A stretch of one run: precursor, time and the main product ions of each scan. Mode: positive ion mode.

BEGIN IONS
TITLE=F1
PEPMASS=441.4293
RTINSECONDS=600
166.0620 55
217.1157 43
259.1621 43
284.9074 52
285.7209 63
306.8872 71
348.7742 47
361.3091 48
371.1585 100
385.3687 46
401.2491 42
422.1390 46
427.3559 58
428.2161 41
END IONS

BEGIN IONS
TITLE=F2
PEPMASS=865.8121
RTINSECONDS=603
222.1385 55
226.9527 100
253.0829 49
263.1826 45
331.2472 46
465.2266 45
494.5609 70
524.6101 48
531.2838 46
594.3711 49
660.7906 83
665.6199 50
769.5676 50
850.4084 52
END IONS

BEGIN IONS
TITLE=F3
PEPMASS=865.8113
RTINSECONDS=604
226.9472 100
252.8703 47
362.9196 52
389.0495 38
423.3132 46
435.3094 38
466.5529 39
498.8991 56
624.8354 37
660.8000 41
702.8710 39
709.9108 35
726.8292 36
733.7881 35
END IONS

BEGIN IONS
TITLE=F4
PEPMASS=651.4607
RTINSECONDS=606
184.8851 22
473.2261 16
499.2058 16
503.2395 17
549.2782 23
550.2943 23
559.2700 100
560.2703 39
578.2806 17
579.2928 18
587.2633 19
588.2642 32
633.2999 40
649.4583 25
END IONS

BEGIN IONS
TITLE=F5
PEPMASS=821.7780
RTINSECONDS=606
269.8518 79
288.9491 100
372.1815 79
409.1484 75
411.1515 79
421.2318 81
423.3255 81
446.8888 85
456.3108 83
457.8367 89
465.2043 92
465.3545 81
563.4510 98
645.5639 81
END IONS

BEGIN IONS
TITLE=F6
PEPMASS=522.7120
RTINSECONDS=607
184.8863 29
247.1000 27
252.8769 52
270.0872 40
270.3167 29
271.3191 93
272.1877 30
320.8603 60
485.0835 32
488.3367 34
519.6233 32
519.8181 44
520.3990 47
520.5797 100
END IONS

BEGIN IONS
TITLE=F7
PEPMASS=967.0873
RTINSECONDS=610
205.2029 8
226.9487 24
235.2094 7
243.9477 8
259.9158 8
280.8944 7
292.0767 8
388.8615 7
430.9190 7
494.5652 100
495.2956 34
495.5669 52
496.2966 7
496.5698 13
END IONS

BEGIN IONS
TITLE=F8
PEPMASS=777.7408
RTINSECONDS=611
184.0690 70
226.9482 85
227.9557 84
295.0840 63
312.0512 90
356.2621 69
362.9246 79
386.2485 67
388.8498 70
413.2668 84
414.2726 100
430.9130 66
507.1476 87
579.0664 69
END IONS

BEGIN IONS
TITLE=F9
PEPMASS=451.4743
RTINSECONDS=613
128.1458 29
188.0974 34
242.9292 33
264.9772 29
281.1080 28
301.1243 29
314.8486 29
327.1488 26
382.7132 24
410.1276 24
413.2617 100
414.2689 24
435.3122 24
449.2954 25
END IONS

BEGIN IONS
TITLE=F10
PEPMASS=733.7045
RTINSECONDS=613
120.9858 61
158.9633 72
188.9855 68
226.9517 100
270.9712 55
299.0146 76
414.2972 59
430.9127 96
432.9073 59
437.3324 54
494.5643 59
495.5980 55
566.9005 81
730.7948 57
END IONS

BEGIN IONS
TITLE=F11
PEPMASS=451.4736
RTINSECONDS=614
99.0798 51
112.8933 44
200.8672 45
268.3209 44
294.3255 50
296.1480 41
317.2081 44
337.8570 46
354.8022 45
387.2501 79
413.2633 70
448.3752 48
449.2004 100
449.3787 51
END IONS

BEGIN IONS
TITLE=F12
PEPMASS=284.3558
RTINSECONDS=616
122.0632 60
130.1225 78
145.0948 58
205.2061 70
215.1443 56
216.8993 73
230.8898 70
235.1243 64
243.9169 58
247.1693 58
248.2531 63
266.2898 64
282.2874 53
282.6921 100
END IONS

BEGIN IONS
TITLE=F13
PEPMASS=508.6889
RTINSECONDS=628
134.0868 40
249.1831 30
254.2886 39
256.2997 58
257.3123 32
270.3148 30
284.8086 31
306.8918 100
371.1667 63
373.2175 32
448.4919 31
499.3559 31
506.5704 46
506.9534 34
END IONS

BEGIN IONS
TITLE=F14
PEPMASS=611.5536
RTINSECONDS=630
186.1441 67
200.9530 82
211.1622 60
214.1584 68
226.9507 100
243.1684 57
319.1947 59
472.8966 85
540.7917 79
608.4146 87
608.6281 57
609.4388 89
609.7898 74
611.5602 60
END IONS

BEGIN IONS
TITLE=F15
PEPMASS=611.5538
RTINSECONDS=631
226.9535 58
253.0684 38
272.2027 36
336.9290 46
541.7963 33
565.7201 32
592.5853 34
604.3959 34
608.4193 60
608.4515 40
608.5691 39
608.9492 53
609.4145 36
609.4515 100
END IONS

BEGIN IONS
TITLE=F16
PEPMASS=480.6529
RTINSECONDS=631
90.9790 74
178.0055 72
184.1727 96
208.8377 79
218.9184 100
256.2989 96
257.0794 81
276.9313 77
301.1711 94
302.1907 72
436.2454 81
441.2884 70
478.7741 92
479.0006 81
END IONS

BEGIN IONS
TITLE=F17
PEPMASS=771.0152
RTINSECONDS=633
158.1159 10
158.9653 22
226.9480 100
292.1636 11
305.0169 11
362.9242 15
430.9149 22
433.2166 10
498.9050 51
539.4182 10
566.8898 17
634.8746 14
702.8666 14
723.5336 10
END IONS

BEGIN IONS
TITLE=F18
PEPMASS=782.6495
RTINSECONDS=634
226.9512 100
227.9510 42
275.8626 25
280.2195 26
291.1881 27
298.0949 25
362.9337 25
392.2834 33
430.9106 36
442.3057 26
444.8624 37
514.8747 29
540.3251 48
779.5165 44
END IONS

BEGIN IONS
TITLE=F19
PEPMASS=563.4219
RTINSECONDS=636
158.9617 11
226.9505 40
294.9367 16
362.9275 31
430.9116 42
434.2390 12
435.2498 13
447.2220 10
476.2165 10
498.8937 10
532.2444 14
536.2701 15
560.5317 10
561.2862 100
END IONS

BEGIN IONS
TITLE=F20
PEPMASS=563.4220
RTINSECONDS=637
158.9610 83
226.9513 100
362.9291 82
430.9148 40
447.2180 28
461.2315 30
504.2452 39
507.2813 33
517.2554 25
534.2538 24
535.2662 62
535.3094 48
561.2877 45
561.3939 34
END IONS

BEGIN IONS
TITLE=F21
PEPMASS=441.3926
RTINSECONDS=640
226.9482 81
227.0531 33
227.2061 31
227.9596 40
272.2076 30
275.1078 30
307.9063 35
323.1906 31
330.8449 30
371.1566 73
399.2786 37
438.5042 100
438.7735 38
439.5117 77
END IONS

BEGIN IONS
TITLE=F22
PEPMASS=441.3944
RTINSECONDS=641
63.8829 38
158.9588 38
191.1774 36
226.9498 51
258.3073 42
268.2913 31
276.2574 29
294.2194 40
353.2331 30
371.1597 53
438.2376 56
438.5027 100
439.2274 33
439.5044 66
END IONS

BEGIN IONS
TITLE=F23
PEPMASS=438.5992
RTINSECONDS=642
162.8769 98
181.0117 91
182.9957 84
242.2944 76
253.2818 93
306.8941 84
315.1525 73
316.3330 89
325.0604 100
373.1644 82
390.8846 78
END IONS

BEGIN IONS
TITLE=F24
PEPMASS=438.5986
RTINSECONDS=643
172.1063 71
208.9337 75
294.0348 75
309.2689 67
352.7840 69
370.2983 75
371.1595 100
372.9953 77
398.1015 73
END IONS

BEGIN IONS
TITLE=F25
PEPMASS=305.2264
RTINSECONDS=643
162.9046 67
228.1364 90
235.1356 79
236.1375 66
282.1325 57
303.1402 100
303.2164 57
END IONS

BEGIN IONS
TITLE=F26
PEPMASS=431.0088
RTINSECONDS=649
90.9745 9
137.1309 8
158.9644 23
184.8886 12
214.0593 7
226.9498 100
227.9548 12
228.9519 17
311.2875 10
362.9226 8
371.1839 7
412.3668 7
429.3157 12
429.3862 7
END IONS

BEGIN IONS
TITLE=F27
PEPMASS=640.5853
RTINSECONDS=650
226.9540 86
231.1950 55
257.2374 52
312.0372 46
371.1637 100
446.8852 44
508.9913 47
529.0565 52
544.5480 45
575.4424 56
630.9399 47
637.2539 48
638.4503 52
638.6562 73
END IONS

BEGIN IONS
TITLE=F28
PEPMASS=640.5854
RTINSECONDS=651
133.9893 45
200.9549 39
214.1557 38
226.9534 100
243.1713 38
273.1936 44
282.2837 38
289.1118 39
289.2472 47
437.8719 42
606.3705 48
637.3930 38
637.9662 62
638.9723 77
END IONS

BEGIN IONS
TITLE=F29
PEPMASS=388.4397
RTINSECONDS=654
149.0183 72
158.8897 76
184.8864 100
209.1624 98
214.1624 100
226.9612 78
303.1215 83
320.8565 93
373.2246 91
386.1689 70
386.2446 98
END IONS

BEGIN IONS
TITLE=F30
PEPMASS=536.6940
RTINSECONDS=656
226.9520 74
254.2857 37
265.9650 40
283.3097 40
284.2894 45
336.8029 45
336.9253 46
431.7436 38
453.7857 55
471.7967 100
533.3414 42
533.8430 57
534.5963 39
534.8369 83
END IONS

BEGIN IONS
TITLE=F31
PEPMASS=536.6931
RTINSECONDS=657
102.0940 67
200.9542 95
284.2974 100
325.8124 59
340.3468 60
453.7867 99
455.3831 72
489.8042 72
494.5330 86
495.3967 69
533.2648 62
533.3333 62
534.5599 64
534.8448 72
END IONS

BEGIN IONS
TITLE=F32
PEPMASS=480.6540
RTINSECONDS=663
209.0324 57
226.2547 70
242.2787 76
243.9388 79
256.2939 63
270.3234 65
284.3206 59
294.9820 95
320.8593 62
332.6723 79
343.1453 59
343.8940 62
371.1658 60
442.3024 100
END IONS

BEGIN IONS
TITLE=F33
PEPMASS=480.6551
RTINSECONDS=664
127.1498 37
226.9500 58
228.1100 39
242.9200 80
270.3100 39
289.1694 37
345.9855 38
386.1118 37
414.2325 37
435.3663 37
441.2985 100
477.3572 43
478.5493 46
478.7770 42
END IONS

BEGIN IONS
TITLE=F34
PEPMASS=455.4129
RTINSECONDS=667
184.8926 100
193.1355 37
312.1905 39
316.1551 35
320.8590 35
372.1649 37
373.0292 42
403.1234 35
413.2660 58
434.9035 37
452.2714 37
453.2191 47
453.2948 42
453.7941 70
END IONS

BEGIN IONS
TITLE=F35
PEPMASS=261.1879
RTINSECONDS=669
180.9823 83
199.1027 66
203.1639 75
217.0395 100
225.0692 96
245.1519 77
248.1302 85
259.1543 57
259.2903 70
END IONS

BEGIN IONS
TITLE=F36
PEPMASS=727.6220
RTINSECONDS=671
198.7917 10
227.9571 12
252.8751 19
320.8642 16
420.8877 9
430.9131 10
489.9931 10
494.5718 19
566.8970 11
570.7974 9
685.4398 100
686.4413 21
687.4358 17
727.6158 11
END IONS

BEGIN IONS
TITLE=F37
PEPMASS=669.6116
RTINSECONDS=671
200.8560 21
226.9510 100
233.1173 24
260.0601 21
316.1953 22
362.9213 40
373.9114 25
430.9080 56
498.8976 44
634.9749 31
640.3216 22
648.3124 23
667.3945 29
667.9366 24
END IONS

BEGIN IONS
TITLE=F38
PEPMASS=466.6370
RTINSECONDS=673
109.1029 56
158.9645 100
226.9532 59
242.2843 83
301.1730 52
330.0024 58
352.7965 41
357.1457 45
361.1849 42
427.3197 45
430.8937 43
464.3073 30
464.4168 45
464.5261 74
END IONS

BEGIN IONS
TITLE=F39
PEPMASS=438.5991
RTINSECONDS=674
154.1419 63
178.9887 58
204.8275 60
214.2539 100
226.9489 54
245.1341 69
254.8690 55
301.1183 59
301.1943 59
312.0803 58
371.0552 58
371.1603 80
396.4180 63
430.2628 54
END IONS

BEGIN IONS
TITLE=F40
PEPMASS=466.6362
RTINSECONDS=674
252.8809 56
265.9635 75
295.3072 56
303.1454 52
354.8185 65
362.9441 57
373.9627 59
390.2610 53
390.3633 63
398.1037 65
463.3838 55
463.7694 65
464.4425 56
464.5178 100
END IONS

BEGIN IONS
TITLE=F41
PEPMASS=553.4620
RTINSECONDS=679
188.0972 7
247.1780 11
254.2827 13
268.2978 7
285.2937 7
404.1801 7
441.2149 18
455.3112 11
497.2780 100
498.2789 24
499.2800 8
550.6227 29
551.3550 27
551.6354 21
END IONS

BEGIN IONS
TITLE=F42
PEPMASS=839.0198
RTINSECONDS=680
158.9616 20
174.0050 9
226.9514 100
227.9519 10
249.1098 8
362.9254 19
430.9101 28
498.9030 10
566.8900 22
567.8990 11
634.8740 9
702.8608 26
748.7167 9
770.8515 15
END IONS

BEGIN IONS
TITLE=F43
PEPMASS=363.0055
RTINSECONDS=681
156.9861 9
158.9636 82
160.9666 14
226.9507 100
281.2320 11
293.1325 9
293.2177 11
319.9118 10
325.2158 9
347.2531 9
360.2342 12
361.1559 22
361.2419 10
361.2653 16
END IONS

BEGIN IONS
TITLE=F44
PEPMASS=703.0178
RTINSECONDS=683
158.9624 44
190.8892 9
226.9529 35
227.9720 9
362.9271 34
430.9142 100
431.9276 8
432.9064 7
498.8995 23
566.8898 20
669.4677 15
672.9205 7
700.8747 8
701.3979 14
END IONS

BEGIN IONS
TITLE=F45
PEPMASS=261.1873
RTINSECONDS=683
135.0512 84
143.1715 65
158.9921 79
179.9962 91
195.0607 75
203.0197 74
259.0221 60
259.1135 100
259.2172 67
259.2823 89
END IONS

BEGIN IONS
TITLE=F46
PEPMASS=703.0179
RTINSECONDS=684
158.9652 15
226.9506 100
227.9501 9
312.3083 11
362.9253 31
429.8700 9
430.9131 91
522.6091 9
564.3361 10
566.8900 26
598.5462 10
669.4711 9
669.9645 24
699.4687 12
END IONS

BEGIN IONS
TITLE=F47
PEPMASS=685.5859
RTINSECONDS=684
127.0356 32
151.1078 32
226.9454 70
243.1716 28
289.2069 28
342.7656 28
380.3465 32
385.1781 28
404.2412 27
463.3358 26
621.2308 27
644.3171 28
669.2344 29
683.4354 100
END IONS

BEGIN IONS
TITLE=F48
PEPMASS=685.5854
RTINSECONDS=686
125.0159 34
158.9646 34
185.0830 32
226.9507 33
243.1311 36
243.9385 31
311.2891 40
362.9190 38
430.9159 48
498.8821 36
508.5516 34
540.2057 31
682.9565 41
683.4335 100
END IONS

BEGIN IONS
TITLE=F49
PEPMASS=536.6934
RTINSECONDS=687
129.9844 44
200.9567 57
256.2648 82
264.1270 44
265.9557 90
268.9665 74
284.3004 62
285.2952 57
336.9237 82
454.7883 62
469.3509 100
533.3546 44
534.3020 67
534.5757 47
END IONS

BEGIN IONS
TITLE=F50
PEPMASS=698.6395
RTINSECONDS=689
158.9638 27
219.9441 10
226.9495 100
232.2049 10
253.1631 11
334.7202 9
362.9267 21
430.9196 42
558.8395 10
566.8920 29
664.4322 10
695.4666 16
696.5140 11
696.6207 15
END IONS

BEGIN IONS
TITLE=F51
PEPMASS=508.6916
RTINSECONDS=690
158.9647 77
226.9500 68
256.3005 46
268.2990 44
284.3310 74
306.8954 46
359.2404 46
428.2383 44
437.2352 44
439.1436 100
440.9576 56
505.3391 85
506.5591 59
506.8129 45
END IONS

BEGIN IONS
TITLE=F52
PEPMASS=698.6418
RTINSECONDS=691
158.9634 47
226.9511 87
242.1024 14
301.7159 12
311.2933 17
362.9285 19
363.9231 20
430.9138 75
498.9037 14
566.8874 100
631.4545 20
634.5979 12
634.8807 16
669.4722 14
END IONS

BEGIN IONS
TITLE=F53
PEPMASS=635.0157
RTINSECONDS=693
119.8698 10
158.9612 44
226.9508 56
227.9926 10
362.9242 100
363.9225 12
430.9122 96
431.9174 17
432.9278 14
498.8995 26
566.8917 20
569.3181 16
632.4723 15
633.4179 21
END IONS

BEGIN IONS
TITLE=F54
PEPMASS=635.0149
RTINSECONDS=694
90.9786 12
158.9650 41
226.9521 100
227.9539 10
252.8899 14
362.9251 62
363.9357 13
364.9312 10
401.9438 11
430.9147 66
431.9153 20
498.9064 26
631.4490 13
633.4153 27
END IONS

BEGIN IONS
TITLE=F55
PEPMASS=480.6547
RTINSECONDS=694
128.9537 90
178.0843 63
203.1728 66
226.9544 84
271.3188 63
301.2110 79
302.2134 74
309.7322 81
320.2854 100
389.3802 89
433.3261 69
441.2983 79
466.4895 94
478.2502 79
END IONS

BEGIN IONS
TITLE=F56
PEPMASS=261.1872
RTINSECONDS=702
180.9839 96
188.9776 66
205.1234 95
259.0218 100
259.1535 63
259.2794 59
END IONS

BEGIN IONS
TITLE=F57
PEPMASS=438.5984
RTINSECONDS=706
132.9846 43
165.0099 33
187.2306 39
226.9453 100
270.3198 54
300.9725 34
301.1728 49
301.2108 34
337.1697 42
343.7792 37
367.8374 44
371.1627 98
408.6742 47
412.1750 46
END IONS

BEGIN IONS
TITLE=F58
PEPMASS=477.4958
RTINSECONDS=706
228.2693 54
238.2530 62
242.2815 76
263.1180 52
263.2310 45
271.9583 45
345.2456 71
373.1501 48
441.2533 52
474.3077 100
474.3489 79
474.8085 57
475.2509 78
475.4343 54
END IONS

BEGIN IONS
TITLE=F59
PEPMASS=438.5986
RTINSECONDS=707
150.0263 100
158.9609 73
167.0102 80
172.1751 92
226.9505 70
253.9072 77
304.8956 75
337.1120 98
348.9279 67
370.9822 65
371.1643 70
372.1652 77
394.4037 65
436.3803 87
END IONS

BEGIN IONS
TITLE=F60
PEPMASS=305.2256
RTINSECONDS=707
47.9406 45
135.0491 51
236.9039 36
238.8960 48
260.8991 41
303.1027 49
303.1531 100
END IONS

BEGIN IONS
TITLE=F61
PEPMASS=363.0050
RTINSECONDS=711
90.9767 12
158.9630 88
159.9672 10
175.1066 11
226.9503 100
226.9905 11
228.9556 17
229.0098 9
249.1028 9
287.1327 9
294.2106 11
319.1540 11
360.2742 9
361.1926 9
END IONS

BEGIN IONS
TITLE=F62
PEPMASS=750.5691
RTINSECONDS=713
138.0957 8
226.9517 15
262.1867 9
292.9661 8
449.1444 11
484.2138 10
525.8225 7
693.3889 10
709.3803 100
710.3812 57
711.3808 56
712.3793 18
747.8412 9
748.8643 10
END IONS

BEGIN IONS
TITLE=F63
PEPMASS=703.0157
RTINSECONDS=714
123.0594 10
147.1376 9
158.9614 22
226.9511 100
227.9588 10
294.9399 11
362.9261 27
430.9142 87
498.9006 18
566.8889 15
634.8823 16
670.9576 8
698.9821 9
701.3982 17
END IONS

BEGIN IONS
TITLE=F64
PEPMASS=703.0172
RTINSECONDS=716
158.9622 37
168.0177 9
226.9507 86
312.3270 9
361.1390 9
362.9229 29
430.9136 100
498.9053 24
566.8849 23
569.3223 11
583.5410 8
699.4812 15
699.9926 12
701.3922 17
END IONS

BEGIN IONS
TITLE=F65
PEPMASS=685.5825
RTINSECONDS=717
146.1184 39
158.9635 43
219.1364 39
226.9500 74
271.0833 47
329.2562 41
447.8853 41
621.2386 40
638.9667 39
650.4147 44
682.4580 37
682.5043 43
683.4277 100
683.4857 90
END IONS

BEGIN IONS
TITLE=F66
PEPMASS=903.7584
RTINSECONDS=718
158.0132 10
158.9622 25
226.9511 100
280.2228 10
294.9628 12
295.9479 10
362.9263 38
430.9164 18
498.8986 19
566.8916 18
634.8781 20
664.3199 9
702.8632 23
770.8545 22
END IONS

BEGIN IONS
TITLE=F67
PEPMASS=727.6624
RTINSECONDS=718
226.9506 25
405.3125 11
430.9048 13
473.3990 11
591.0075 12
592.8085 16
660.8087 13
685.4395 100
686.4362 47
687.4393 17
725.0349 24
725.3726 18
725.5083 14
725.6369 11
END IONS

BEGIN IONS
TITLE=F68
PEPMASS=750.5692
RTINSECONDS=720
226.9504 3
693.3470 6
709.3814 100
710.3849 42
711.3830 53
712.3809 19
713.3899 4
END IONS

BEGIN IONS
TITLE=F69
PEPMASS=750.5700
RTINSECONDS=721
693.3462 4
709.3819 100
710.3859 40
711.3820 44
712.3823 23
713.3848 4
END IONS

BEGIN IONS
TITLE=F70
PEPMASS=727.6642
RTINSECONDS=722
119.0810 14
256.9582 16
270.9794 14
291.1575 13
362.9163 21
430.9331 14
577.3712 16
592.8018 15
685.4381 100
686.4395 49
687.4415 20
722.3401 17
725.0331 15
725.5284 29
END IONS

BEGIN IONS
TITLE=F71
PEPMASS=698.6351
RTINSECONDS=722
158.9625 9
177.0113 8
226.9519 100
249.0890 8
311.2927 12
320.8607 10
362.9243 12
430.9158 28
431.9169 12
498.9055 13
566.8876 39
631.4774 11
634.8777 10
696.6111 16
END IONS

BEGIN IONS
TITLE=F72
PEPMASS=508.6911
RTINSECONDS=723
226.9498 100
254.2807 70
270.3145 55
284.3348 42
310.3393 38
358.6754 39
371.1558 63
372.1660 41
438.2211 53
439.1520 45
441.2915 69
442.1960 42
506.5197 38
506.5681 91
END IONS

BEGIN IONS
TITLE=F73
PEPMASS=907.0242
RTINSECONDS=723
226.9507 100
294.9354 20
362.9238 24
430.9149 21
447.9013 17
498.9074 26
537.2548 15
538.2512 17
565.2394 32
634.8797 17
702.8652 30
770.8478 41
904.5537 28
904.7715 15
END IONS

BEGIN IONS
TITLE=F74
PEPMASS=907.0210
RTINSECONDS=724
158.9630 18
226.9503 100
294.9356 18
362.9252 17
430.9116 21
498.8962 32
565.2501 21
566.8897 18
634.8784 40
702.8533 32
770.8481 30
771.8572 24
903.5604 38
904.5631 45
END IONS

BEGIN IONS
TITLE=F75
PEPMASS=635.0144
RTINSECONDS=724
158.9633 29
214.1475 11
226.9500 85
242.9424 14
294.9415 18
362.9272 100
363.9300 14
430.9109 81
482.5305 12
498.9060 14
499.9149 11
631.4781 12
632.4936 11
633.4203 19
END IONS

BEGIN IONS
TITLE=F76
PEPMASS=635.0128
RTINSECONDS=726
158.9621 73
226.9507 100
362.9245 88
363.9248 17
364.9264 18
372.3676 11
430.9126 60
431.9249 15
497.2758 22
501.0283 12
555.8131 15
620.5430 12
632.5438 15
633.4211 15
END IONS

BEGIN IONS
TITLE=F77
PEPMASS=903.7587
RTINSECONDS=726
226.9505 100
362.9271 21
430.9192 20
498.8977 16
537.2568 22
538.2587 27
539.2640 16
565.2466 14
566.2410 16
608.2523 15
625.2620 18
626.2656 18
634.8749 19
702.8551 20
END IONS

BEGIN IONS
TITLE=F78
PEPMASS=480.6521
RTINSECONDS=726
189.0136 34
198.2369 44
210.1507 37
230.9296 45
242.2823 44
253.8916 34
256.2632 40
324.1729 40
342.9138 44
363.1742 45
368.2203 40
371.1934 46
441.2939 100
478.4726 43
END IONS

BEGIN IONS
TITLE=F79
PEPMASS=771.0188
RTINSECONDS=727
158.9628 27
226.9503 100
227.9564 10
294.9420 7
362.9297 25
417.0071 7
418.0240 9
430.9125 25
473.0685 12
498.8997 21
549.1057 8
566.8907 17
634.8757 10
702.8566 6
END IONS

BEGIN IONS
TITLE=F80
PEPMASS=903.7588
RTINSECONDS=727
158.9616 22
226.9503 100
294.9386 14
362.9254 20
430.9131 23
503.2538 14
521.2576 16
538.2553 24
566.8849 19
607.2542 20
625.2654 31
634.8801 29
702.8608 42
770.8474 23
END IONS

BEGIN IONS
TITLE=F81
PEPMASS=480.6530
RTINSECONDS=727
107.9665 63
170.9998 48
175.1256 52
226.2453 42
252.8781 41
256.3011 47
257.2960 49
268.3027 74
311.9366 42
411.3071 44
441.2986 100
478.2810 44
478.5035 56
478.7996 42
END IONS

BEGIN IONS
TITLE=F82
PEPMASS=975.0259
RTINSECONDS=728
158.9642 15
226.9506 100
294.9355 13
362.9282 39
364.9895 12
388.3180 10
430.9160 44
498.9007 13
566.8893 16
570.4290 10
702.8674 38
770.8569 41
838.8359 19
971.5373 14
END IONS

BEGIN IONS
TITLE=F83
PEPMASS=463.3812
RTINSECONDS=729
134.1489 35
156.9865 39
158.9631 92
226.9500 100
227.9516 53
228.9563 39
242.2971 50
260.8739 34
262.8705 38
287.1370 35
357.4366 39
393.2472 41
397.0250 35
402.9112 38
END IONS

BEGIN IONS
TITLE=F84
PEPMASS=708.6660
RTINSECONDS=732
383.1429 9
439.2022 19
440.2100 7
474.3878 7
495.2665 100
496.2683 26
497.2713 9
551.3278 69
552.3328 19
607.3896 32
663.3126 8
663.4525 75
664.4559 33
665.4633 14
END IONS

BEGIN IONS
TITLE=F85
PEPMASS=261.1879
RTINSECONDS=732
135.0537 69
190.9787 85
259.1235 84
259.1554 100
END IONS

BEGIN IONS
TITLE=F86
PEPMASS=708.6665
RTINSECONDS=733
383.1424 9
439.2047 48
440.2073 13
495.2662 100
496.2690 37
497.2736 6
551.3295 75
552.3313 29
553.3315 6
607.3925 19
608.3959 13
663.4531 86
664.4563 36
665.4623 10
END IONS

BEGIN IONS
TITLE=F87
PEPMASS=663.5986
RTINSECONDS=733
226.9526 17
251.0394 17
327.0733 16
383.1403 23
430.9161 14
439.2032 42
440.2103 23
495.2641 100
496.2648 38
551.3270 21
552.3307 21
607.3921 38
608.3928 20
661.4551 19
END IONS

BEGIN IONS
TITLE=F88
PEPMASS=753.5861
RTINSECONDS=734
140.9778 4
226.9498 5
621.4556 4
665.4473 4
685.4377 100
686.4395 39
687.4435 17
688.4753 4
709.3787 36
710.3809 26
711.3801 34
712.3789 12
712.4470 4
713.3898 6
END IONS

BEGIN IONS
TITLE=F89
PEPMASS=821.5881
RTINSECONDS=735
157.0924 7
157.1411 8
161.1084 18
162.1275 12
163.1204 10
226.9530 17
618.5518 8
668.5052 7
685.4363 100
686.4396 57
687.4406 17
703.8720 8
818.5889 9
821.5851 9
END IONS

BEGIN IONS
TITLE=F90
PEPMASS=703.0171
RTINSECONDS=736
158.9629 20
226.9507 55
294.9340 14
362.9266 25
430.9124 100
431.9154 14
439.2019 7
495.2632 41
498.9013 21
551.3283 15
566.8834 13
607.3923 12
663.4496 68
701.4055 48
END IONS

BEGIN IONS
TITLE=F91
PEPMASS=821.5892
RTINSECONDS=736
157.0800 11
157.1024 8
158.9629 8
163.1195 8
164.1459 14
226.9570 12
362.9207 13
488.3195 8
685.4332 100
685.5753 8
685.8870 9
686.4393 37
687.4377 10
785.5380 8
END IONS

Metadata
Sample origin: Cyanobacteria
MS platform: maXis
Preparation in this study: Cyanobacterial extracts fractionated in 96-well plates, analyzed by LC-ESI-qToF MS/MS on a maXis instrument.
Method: LC-ESI-qToF MS/MS, maXis
Dataset: Cyanobacteria
Accession: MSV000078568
